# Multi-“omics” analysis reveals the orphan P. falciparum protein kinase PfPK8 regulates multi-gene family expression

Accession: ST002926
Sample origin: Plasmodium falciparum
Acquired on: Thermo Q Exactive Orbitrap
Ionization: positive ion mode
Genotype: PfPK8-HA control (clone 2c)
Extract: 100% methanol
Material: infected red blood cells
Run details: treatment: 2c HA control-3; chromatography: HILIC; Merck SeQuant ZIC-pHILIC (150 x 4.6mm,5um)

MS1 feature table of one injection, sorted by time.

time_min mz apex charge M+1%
0.19 340.204 1.7e5 - -
0.19 453.410 1.3e5 - -
0.24 340.216 3.7e5 - -
0.33 340.717 1.5e5 - -
0.42 340.225 2.3e5 - -
0.49 340.806 1.4e5 - -
0.51 100.112 1.3e5 - -
0.79 340.205 2.2e5 - -
0.81 453.396 1.3e5 - -
0.92 340.224 2.2e5 - -
1.04 100.112 1.2e5 - -
1.25 276.728 1.1e6 - -
1.25 343.306 1.5e5 - -
1.29 340.203 2.1e5 - -
1.35 340.216 4.7e5 2 40
1.44 132.965 2.1e5 - -
1.44 300.203 1.2e5 - -
1.47 340.225 2.9e5 - -
1.47 453.290 1.3e5 - -
1.49 100.112 1.4e5 - -
1.66 130.966 3.6e5 - -
1.66 340.204 1.8e5 - -
1.66 196.133 1.2e5 - -
1.67 146.081 2.3e5 - -
1.67 130.050 2.2e5 - -
1.84 340.302 3.3e5 - -
1.84 453.410 1.6e5 - -
1.89 340.224 2.0e5 - -
2.04 340.295 2.0e5 2 37
2.14 340.315 1.9e5 2 38
2.46 340.225 3.3e5 - -
2.47 340.203 1.9e5 - -
2.50 453.411 1.5e5 - -
2.57 340.216 4.7e5 - -
2.57 340.315 2.5e5 - -
2.57 453.276 2.0e5 - -
2.77 340.294 2.1e5 - -
2.82 340.215 4.4e5 - -
2.84 340.315 1.8e5 - -
2.92 100.112 1.3e5 - -
3.01 340.303 4.2e5 - -
3.01 340.203 2.0e5 2 40
3.01 132.965 1.8e5 - -
3.01 206.139 1.3e5 - -
3.01 227.199 1.2e5 - -
3.01 101.060 1.2e5 - -
3.01 127.075 1.2e5 - -
3.02 453.411 1.7e5 - -
3.19 340.294 2.1e5 - -
3.26 340.225 2.8e5 - -
3.27 340.303 3.6e5 2 42
3.27 340.204 2.3e5 - -
3.27 453.411 1.8e5 - -
3.27 270.727 1.6e5 2 53
3.39 101.071 3.3e5 - -
3.49 88.062 1.5e5 - -
3.52 876.800 2.2e5 - -
3.52 976.758 1.5e5 1 46
3.52 1033.820 1.5e5 - -
3.52 133.086 1.3e5 - -
3.54 85.060 1.2e5 - -
3.54 797.598 1.2e5 - -
3.55 88.175 4.3e5 - -
3.55 85.284 4.2e5 - -
3.55 1024.753 1.5e5 1 67
3.57 592.538 2.3e5 - -
3.58 88.399 1.3e5 - -
3.60 745.501 8.4e5 - -
3.60 801.551 3.6e5 - -
3.60 577.474 1.2e5 - -
3.61 797.531 8.9e5 1 65
3.61 85.284 7.8e5 - -
3.61 88.175 6.8e5 - -
3.61 802.560 6.8e5 1 50
3.61 799.544 6.5e5 - -
3.61 87.951 5.9e5 - -
3.61 828.571 2.8e5 - -
3.61 825.561 2.4e5 - -
3.61 86.171 2.0e5 - -
3.61 191.637 1.2e5 - -
3.63 85.060 4.0e5 - -
3.63 804.572 3.2e5 - -
3.63 736.514 2.9e5 - -
3.63 90.618 2.7e5 - -
3.63 788.694 2.3e5 - -
3.63 85.396 2.1e5 - -
3.63 764.688 1.7e5 - -
3.64 90.506 5.3e5 - -
3.64 563.502 5.3e5 1 48
3.64 623.503 5.1e5 1 60
3.64 651.534 4.1e5 - -
3.64 598.491 3.6e5 - -
3.64 735.514 2.6e5 - -
3.66 818.586 1.3e6 1 41
3.66 87.616 1.1e6 - -
3.66 627.531 7.9e5 1 47
3.66 769.500 5.1e5 - -
3.66 746.503 4.2e5 - -
3.66 88.287 3.7e5 - -
3.66 590.522 3.0e5 - -
